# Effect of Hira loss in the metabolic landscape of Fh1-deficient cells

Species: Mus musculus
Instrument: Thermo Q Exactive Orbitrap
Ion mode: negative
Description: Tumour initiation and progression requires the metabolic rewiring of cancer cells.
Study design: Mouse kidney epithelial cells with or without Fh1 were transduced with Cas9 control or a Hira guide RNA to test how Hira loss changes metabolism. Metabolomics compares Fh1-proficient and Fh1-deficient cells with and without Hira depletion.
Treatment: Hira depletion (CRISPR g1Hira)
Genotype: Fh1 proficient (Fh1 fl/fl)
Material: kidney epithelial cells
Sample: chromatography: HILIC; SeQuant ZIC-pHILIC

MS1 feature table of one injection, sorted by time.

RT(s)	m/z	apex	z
592	188.104	1.4e5	-
592	71.014	1.3e5	-
592	365.136	1.2e5	-
593	113.036	9.7e5	-
593	168.043	9.7e5	-
593	114.020	4.8e5	-
593	111.020	2.2e5	-
593	116.080	2.2e5	-
593	342.135	2.0e5	-
593	95.025	1.6e5	-
594	318.077	1.0e5	-
594	180.067	9.5e4	-
594	194.083	9.4e4	-
596	299.098	2.0e5	-
596	404.105	1.5e5	-
596	378.995	9.7e4	-
597	320.027	3.0e5	-
597	193.036	2.0e5	-
597	127.898	1.6e5	-
598	222.792	1.5e5	-
598	220.793	1.1e5	-
598	365.151	9.4e4	-
599	305.012	3.2e5	-
599	224.791	1.1e5	-
599	176.818	1.1e5	-
601	103.999	8.2e5	-
601	403.557	4.3e5	-
601	397.005	2.5e5	-
601	808.121	2.5e5	1
601	377.003	1.6e5	-
601	178.816	1.5e5	-
601	334.106	1.2e5	-
601	206.047	1.0e5	-
601	266.741	9.7e4	-
601	268.740	9.5e4	-
603	328.028	3.5e5	-
603	311.101	2.5e5	-
603	312.973	1.1e5	-
603	359.122	1.0e5	-
603	313.931	9.7e4	-
